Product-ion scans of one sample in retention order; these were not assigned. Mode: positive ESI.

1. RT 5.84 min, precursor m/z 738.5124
184.074, 26 / 311.256, 3 / 573.490, 28 / 597.487, 29 / 706.572, 100 / 714.530, 24

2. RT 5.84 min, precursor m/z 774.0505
184.074, 31 / 311.259, 7 / 452.318, 2 / 526.323, 3 / 573.486, 21 / 597.488, 46 / 705.587, 5 / 706.566, 91 / 714.530, 23 / 738.537, 100

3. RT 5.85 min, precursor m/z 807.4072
86.098, 2 / 184.073, 100 / 185.076, 24 / 520.341, 2 / 782.572, 6 / 805.021, 12

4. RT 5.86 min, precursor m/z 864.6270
184.074, 21 / 604.539, 5 / 806.571, 100 / 830.573, 37 / 864.625, 21

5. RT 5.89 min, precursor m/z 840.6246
184.074, 13 / 782.572, 100 / 818.573, 13 / 840.625, 21

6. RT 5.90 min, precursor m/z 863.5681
184.074, 16 / 603.537, 19 / 782.573, 100 / 840.560, 3 / 840.623, 10

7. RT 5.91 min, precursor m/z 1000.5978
184.073, 10 / 283.018, 2 / 603.537, 3 / 649.519, 3 / 782.570, 6 / 806.572, 100 / 909.547, 39 / 1000.603, 29

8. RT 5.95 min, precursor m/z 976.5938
184.074, 19 / 782.573, 100 / 806.571, 16 / 976.603, 32

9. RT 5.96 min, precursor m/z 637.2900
147.117, 2 / 161.133, 2 / 162.945, 1 / 184.071, 3 / 219.210, 1 / 240.030, 1 / 243.211, 2 / 262.249, 1 / 273.259, 2 / 287.270, 1 / 369.353, 64 / 404.387, 2 / 446.235, 1 / 449.136, 4 / 566.459, 2 / 619.007, 2 / 619.513, 2 / 637.288, 100

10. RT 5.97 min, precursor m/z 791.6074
184.073, 23 / 337.273, 11 / 369.352, 3 / 370.354, 3 / 404.390, 2 / 608.472, 3 / 623.504, 100 / 706.548, 2 / 732.468, 4 / 732.559, 3 / 733.557, 22 / 754.536, 3 / 764.530, 50 / 778.538, 11 / 779.538, 2 / 791.598, 81

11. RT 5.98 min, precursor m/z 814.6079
184.073, 30 / 339.289, 2 / 603.536, 3 / 628.539, 2 / 629.540, 7 / 673.519, 2 / 756.555, 100 / 794.572, 33

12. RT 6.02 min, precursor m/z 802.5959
184.073, 38 / 619.467, 3 / 628.546, 4 / 782.574, 88 / 800.583, 38 / 802.597, 100

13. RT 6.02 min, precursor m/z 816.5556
184.073, 6 / 599.500, 2 / 621.487, 14 / 627.535, 7 / 745.480, 13 / 758.566, 2 / 782.567, 7 / 800.583, 3 / 802.599, 19 / 804.555, 100 / 816.565, 29

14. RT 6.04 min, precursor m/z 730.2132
184.073, 59 / 705.592, 100

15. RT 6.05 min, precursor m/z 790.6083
184.073, 29 / 369.352, 4 / 549.485, 2 / 571.473, 6 / 649.518, 3 / 695.466, 7 / 705.588, 8 / 730.600, 3 / 732.556, 100 / 735.565, 37 / 754.535, 52 / 779.542, 3 / 779.608, 17

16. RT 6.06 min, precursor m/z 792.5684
184.074, 18 / 369.350, 3 / 571.474, 2 / 603.537, 90 / 649.528, 4 / 695.465, 3 / 732.556, 100 / 734.566, 14 / 735.570, 14 / 754.539, 22 / 775.551, 10 / 779.608, 6 / 790.587, 29 / 792.562, 29

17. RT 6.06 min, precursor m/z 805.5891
184.073, 100 / 603.536, 64 / 622.496, 2 / 732.556, 25 / 734.565, 9 / 735.576, 3 / 746.482, 4 / 754.539, 5 / 775.551, 5 / 787.619, 2 / 790.594, 7 / 792.568, 22

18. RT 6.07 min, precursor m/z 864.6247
184.073, 12 / 805.623, 7 / 806.571, 100 / 864.626, 14

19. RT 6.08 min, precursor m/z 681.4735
119.086, 14 / 133.065, 1 / 547.398, 1 / 561.380, 2 / 629.552, 26 / 663.463, 1 / 679.323, 1 / 681.474, 100

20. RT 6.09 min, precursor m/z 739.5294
59.063, 5 / 184.073, 66 / 680.496, 2 / 681.478, 2 / 699.581, 3 / 717.591, 100 / 739.526, 90

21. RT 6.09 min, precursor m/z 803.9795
184.073, 13 / 556.505, 5 / 680.499, 4 / 717.589, 62 / 739.524, 100 / 783.576, 3

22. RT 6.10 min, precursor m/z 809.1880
184.074, 100 / 185.076, 15 / 186.078, 7 / 806.572, 16

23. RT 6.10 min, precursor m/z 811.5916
184.073, 52 / 185.076, 15 / 186.078, 9 / 617.178, 3 / 808.581, 66 / 809.584, 100 / 811.593, 91

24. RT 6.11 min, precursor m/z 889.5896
184.073, 11 / 185.076, 4 / 186.078, 4 / 617.178, 4 / 629.549, 23 / 808.579, 27 / 809.584, 45 / 810.578, 3 / 811.588, 100

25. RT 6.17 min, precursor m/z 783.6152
86.098, 3 / 125.001, 3 / 184.073, 100 / 184.858, 5 / 184.968, 3 / 185.075, 32 / 496.341, 3 / 497.345, 4 / 781.098, 16

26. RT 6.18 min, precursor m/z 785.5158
184.074, 100 / 185.077, 35 / 186.078, 21 / 187.081, 2 / 783.094, 6 / 783.576, 9

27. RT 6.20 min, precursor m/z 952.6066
184.073, 15 / 758.572, 100 / 832.588, 3 / 835.597, 35 / 952.602, 23

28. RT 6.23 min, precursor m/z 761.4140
184.074, 100 / 185.077, 38 / 186.078, 25 / 187.081, 3 / 759.173, 5

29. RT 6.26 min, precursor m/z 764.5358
184.074, 5 / 579.536, 100 / 623.505, 63 / 758.571, 4 / 764.534, 80

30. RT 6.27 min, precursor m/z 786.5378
184.074, 100 / 185.077, 33 / 186.078, 13 / 579.536, 8 / 623.505, 5 / 764.534, 4 / 784.105, 8

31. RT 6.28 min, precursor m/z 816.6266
184.074, 62 / 504.345, 2 / 522.356, 2 / 758.573, 100 / 808.583, 31 / 816.615, 21

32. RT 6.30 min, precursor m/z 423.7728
147.117, 4 / 161.135, 4 / 163.015, 3 / 175.150, 4 / 189.163, 2 / 215.177, 3 / 229.198, 3 / 243.209, 3 / 259.251, 6 / 273.253, 5 / 287.273, 3 / 299.271, 2 / 301.291, 5 / 343.195, 48 / 344.194, 4 / 361.197, 2 / 383.369, 100

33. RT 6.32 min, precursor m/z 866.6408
184.074, 15 / 805.553, 3 / 805.622, 19 / 808.588, 100 / 866.639, 18

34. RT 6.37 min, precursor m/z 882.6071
184.074, 14 / 820.593, 2 / 822.531, 3 / 858.603, 100

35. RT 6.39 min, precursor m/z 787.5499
184.074, 100 / 185.076, 30 / 186.078, 21 / 187.080, 3 / 746.571, 74 / 785.107, 7

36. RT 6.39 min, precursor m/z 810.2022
184.074, 100 / 185.077, 21 / 186.078, 6 / 616.178, 10 / 787.598, 34 / 802.593, 13 / 808.032, 5 / 810.208, 11

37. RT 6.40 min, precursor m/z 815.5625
184.073, 34 / 185.076, 8 / 186.077, 2 / 616.177, 5 / 809.589, 29 / 810.594, 100

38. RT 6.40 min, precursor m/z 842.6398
184.073, 11 / 784.586, 100 / 810.594, 6 / 842.636, 21

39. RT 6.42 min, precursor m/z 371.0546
116.968, 3 / 195.036, 100 / 217.019, 8 / 237.083, 35 / 268.953, 4 / 329.006, 4 / 371.053, 12

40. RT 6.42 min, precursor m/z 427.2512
164.985, 10 / 165.090, 5 / 179.001, 18 / 180.981, 6 / 194.995, 9 / 195.035, 39 / 196.974, 4 / 197.011, 4 / 210.992, 5 / 213.007, 5 / 214.986, 6 / 229.001, 8 / 237.083, 13 / 247.067, 5 / 279.090, 5 / 281.071, 4 / 371.056, 18 / 427.253, 100

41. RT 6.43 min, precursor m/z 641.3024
165.090, 5 / 213.008, 5 / 229.001, 8 / 237.083, 6 / 263.201, 6 / 267.268, 7 / 277.216, 7 / 281.079, 7 / 371.054, 7 / 385.342, 8 / 399.362, 10 / 403.356, 41 / 417.368, 9 / 427.254, 100 / 427.357, 14 / 445.368, 87 / 624.253, 13 / 641.305, 99

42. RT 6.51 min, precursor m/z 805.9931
184.074, 30 / 651.539, 3 / 734.569, 22 / 753.586, 2 / 792.592, 100

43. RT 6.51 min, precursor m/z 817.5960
184.074, 100 / 185.075, 2 / 496.341, 2 / 759.577, 4 / 808.587, 62 / 817.596, 24

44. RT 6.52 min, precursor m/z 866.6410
184.074, 17 / 647.501, 10 / 771.492, 10 / 772.588, 5 / 808.586, 100 / 817.591, 2 / 830.571, 44 / 846.602, 31 / 866.641, 21

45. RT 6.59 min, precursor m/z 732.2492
147.119, 2 / 184.074, 100 / 185.077, 9 / 217.018, 28 / 229.190, 2 / 397.383, 37 / 590.520, 3 / 591.523, 2

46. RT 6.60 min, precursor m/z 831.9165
184.074, 32 / 760.587, 100 / 772.584, 8 / 773.584, 3 / 818.609, 65

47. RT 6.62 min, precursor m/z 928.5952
184.073, 12 / 673.523, 3 / 734.569, 16 / 760.583, 9 / 797.511, 2 / 818.597, 3 / 856.585, 15 / 860.615, 100 / 928.606, 4

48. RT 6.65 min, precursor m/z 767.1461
125.001, 2 / 166.065, 2 / 184.074, 100 / 478.332, 3 / 496.340, 4 / 504.342, 3 / 577.518, 3 / 625.521, 7 / 626.521, 14 / 760.584, 22

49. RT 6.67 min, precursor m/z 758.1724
184.072, 100 / 321.210, 10 / 339.223, 6 / 478.326, 8

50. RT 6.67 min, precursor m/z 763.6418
184.073, 100 / 185.076, 34 / 186.077, 20 / 187.079, 3 / 761.178, 5 / 761.591, 17

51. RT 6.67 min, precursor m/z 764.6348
184.073, 100 / 185.076, 44 / 186.077, 39 / 187.080, 7 / 579.535, 32 / 762.177, 3 / 762.594, 7

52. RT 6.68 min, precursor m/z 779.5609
184.073, 4 / 198.089, 2 / 385.273, 22 / 390.277, 10 / 478.329, 8 / 504.345, 10 / 577.520, 4 / 579.532, 3 / 633.524, 7 / 638.548, 2 / 763.595, 12 / 764.596, 49 / 773.587, 2 / 774.565, 100

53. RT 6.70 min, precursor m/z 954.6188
184.073, 15 / 760.584, 100 / 798.602, 37 / 954.614, 24

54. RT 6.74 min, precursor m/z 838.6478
184.073, 98 / 185.076, 29 / 186.077, 20 / 600.502, 5 / 724.497, 8 / 783.574, 100 / 835.971, 6

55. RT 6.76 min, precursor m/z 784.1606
184.073, 41 / 628.536, 3 / 629.545, 7 / 733.614, 17 / 770.605, 100

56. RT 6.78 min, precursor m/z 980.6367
184.073, 16 / 786.603, 100 / 834.603, 52 / 856.583, 12 / 892.590, 5 / 980.636, 24

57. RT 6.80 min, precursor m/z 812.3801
184.073, 100 / 185.076, 26 / 186.077, 10 / 810.038, 7 / 810.600, 6

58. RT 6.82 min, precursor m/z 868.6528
184.073, 17 / 810.600, 100 / 813.616, 5 / 860.617, 23 / 868.658, 16

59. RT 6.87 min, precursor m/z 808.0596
184.073, 20 / 185.076, 4 / 186.078, 3 / 603.533, 5 / 625.517, 17 / 749.511, 23 / 786.600, 5 / 787.605, 5 / 789.614, 3 / 790.612, 100

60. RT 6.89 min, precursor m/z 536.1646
147.066, 5 / 149.045, 9 / 167.056, 2 / 221.085, 3 / 223.064, 3 / 225.044, 3 / 239.095, 5 / 281.052, 25 / 283.033, 4 / 299.063, 84 / 326.967, 3 / 341.018, 4 / 344.978, 14 / 359.029, 11 / 415.037, 28 / 503.109, 37 / 519.139, 27 / 536.167, 100

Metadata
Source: Mus musculus
Study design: Agouti mouse dams were fed control, Mediterranean or western diets before and during pregnancy and lactation. Plasma lipidomics of offspring at about 10 months of age tests whether prenatal diet changes lipid composition and metabolic risk.
Treatment: control diet (maternal)
Time: 10.4 months of age
Material: plasma
Method: QTOF positive mode
Dataset: Metabolomics Workbench ST000779 - GNPS - Lipidomics pilot project for mice exposure to bisphenol A and high fat diets
Tags: Metabolomics Workbench, ST000779, MS analysis
